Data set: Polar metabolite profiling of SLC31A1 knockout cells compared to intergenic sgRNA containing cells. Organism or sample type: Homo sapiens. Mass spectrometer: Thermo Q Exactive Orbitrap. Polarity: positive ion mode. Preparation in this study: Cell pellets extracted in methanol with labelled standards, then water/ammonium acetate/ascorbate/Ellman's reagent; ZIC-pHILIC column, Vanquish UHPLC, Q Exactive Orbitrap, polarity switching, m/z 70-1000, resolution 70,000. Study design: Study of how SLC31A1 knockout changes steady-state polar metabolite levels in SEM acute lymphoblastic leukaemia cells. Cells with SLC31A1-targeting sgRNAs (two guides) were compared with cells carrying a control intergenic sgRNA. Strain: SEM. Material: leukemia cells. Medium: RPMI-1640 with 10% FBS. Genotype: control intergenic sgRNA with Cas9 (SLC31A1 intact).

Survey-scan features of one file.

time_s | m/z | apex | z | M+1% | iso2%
419 | 163.050 | 5.5e5 | - | - | -
419 | 344.097 | 5.4e5 | - | - | -
419 | 373.123 | 4.9e5 | - | - | -
419 | 278.087 | 4.7e5 | - | - | -
419 | 162.095 | 4.7e5 | - | - | -
419 | 303.071 | 4.2e5 | - | - | -
419 | 559.997 | 4.2e5 | - | - | -
419 | 178.071 | 4.0e5 | - | - | -
419 | 327.069 | 3.8e5 | - | - | -
419 | 199.060 | 3.7e5 | - | - | -
419 | 317.086 | 3.5e5 | - | - | -
419 | 170.081 | 3.4e5 | - | - | -
419 | 216.098 | 3.4e5 | - | - | -
419 | 160.097 | 3.0e5 | - | - | -
419 | 187.060 | 2.9e5 | - | - | -
419 | 319.065 | 2.8e5 | - | - | -
419 | 150.055 | 2.8e5 | - | - | -
419 | 416.117 | 2.7e5 | - | - | -
419 | 384.091 | 2.5e5 | - | - | -
419 | 279.097 | 2.4e5 | - | - | -
419 | 239.054 | 2.3e5 | - | - | -
419 | 268.093 | 2.2e5 | - | - | -
420 | 305.086 | 1.6e6 | - | - | -
420 | 200.092 | 1.3e6 | - | - | -
420 | 158.058 | 8.8e5 | - | - | -
420 | 140.047 | 8.1e5 | - | - | -
420 | 156.029 | 8.1e5 | - | - | -
420 | 354.102 | 7.3e5 | - | - | -
420 | 320.097 | 5.7e5 | - | - | -
420 | 180.077 | 5.6e5 | - | - | -
420 | 236.093 | 5.5e5 | - | - | -
420 | 308.097 | 5.1e5 | - | - | -
420 | 316.113 | 4.8e5 | - | - | -
420 | 164.055 | 4.8e5 | - | - | -
420 | 312.092 | 4.6e5 | - | - | -
420 | 331.065 | 3.8e5 | - | - | -
420 | 239.066 | 3.6e5 | - | - | -
420 | 287.087 | 3.2e5 | - | - | -
420 | 406.133 | 2.9e5 | - | - | -
420 | 209.056 | 2.9e5 | - | - | -
420 | 370.112 | 2.6e5 | - | - | -
420 | 312.107 | 2.6e5 | - | - | -
420 | 194.045 | 2.5e5 | - | - | -
420 | 317.097 | 2.5e5 | - | - | -
420 | 152.071 | 2.5e5 | - | - | -
420 | 99.055 | 2.4e5 | - | - | -
420 | 266.065 | 2.4e5 | - | - | -
420 | 368.096 | 2.2e5 | - | - | -
421 | 266.077 | 1.0e6 | - | - | -
421 | 299.087 | 7.5e5 | - | - | -
421 | 186.124 | 4.0e5 | - | - | -
421 | 236.076 | 4.0e5 | - | - | -
421 | 282.060 | 3.2e5 | - | - | -
421 | 275.087 | 2.6e5 | - | - | -
421 | 372.091 | 2.4e5 | - | - | -
421 | 249.116 | 2.4e5 | - | - | -
421 | 341.097 | 2.4e5 | - | - | -
422 | 241.082 | 1.7e6 | - | - | -
422 | 285.108 | 1.2e6 | - | - | -
422 | 124.039 | 8.1e5 | - | - | -
422 | 424.144 | 6.2e5 | - | - | -
422 | 197.056 | 5.9e5 | - | - | -
422 | 118.050 | 4.2e5 | - | - | -
422 | 96.044 | 3.6e5 | - | - | -
422 | 258.061 | 3.4e5 | - | - | -
422 | 324.128 | 3.3e5 | - | - | -
422 | 383.217 | 3.1e5 | - | - | -
422 | 228.050 | 3.1e5 | - | - | -
422 | 255.049 | 2.3e5 | - | - | -
423 | 292.113 | 1.8e6 | 1 | 12 | -
423 | 262.092 | 1.6e6 | - | - | -
423 | 195.037 | 9.1e5 | - | - | -
423 | 139.086 | 5.2e5 | - | - | -
423 | 174.059 | 5.0e5 | - | - | -
423 | 190.082 | 4.8e5 | - | - | -
423 | 178.050 | 3.7e5 | - | - | -
423 | 233.085 | 2.8e5 | - | - | -
423 | 146.045 | 2.7e5 | - | - | -
423 | 172.108 | 2.4e5 | - | - | -
423 | 304.150 | 2.2e5 | - | - | -
425 | 208.024 | 4.8e5 | - | - | -
425 | 214.144 | 3.4e5 | - | - | -
425 | 260.124 | 3.3e5 | - | - | -
425 | 276.118 | 3.2e5 | - | - | -
426 | 146.980 | 1.1e6 | - | - | -
426 | 251.102 | 6.0e5 | - | - | -
426 | 261.144 | 2.9e5 | - | - | -
426 | 295.057 | 2.6e5 | - | - | -
427 | 168.029 | 2.1e6 | - | - | -
427 | 195.076 | 9.2e5 | - | - | -
427 | 122.024 | 6.6e5 | - | - | -
427 | 160.060 | 6.4e5 | - | - | -
427 | 400.243 | 2.7e5 | - | - | -
427 | 250.082 | 2.3e5 | - | - | -
428 | 171.040 | 1.1e6 | - | - | -
428 | 114.055 | 1.0e6 | - | - | -
428 | 296.148 | 6.7e5 | - | - | -
428 | 290.134 | 5.9e5 | - | - | -
428 | 361.076 | 5.4e5 | - | - | -
428 | 277.103 | 5.3e5 | - | - | -
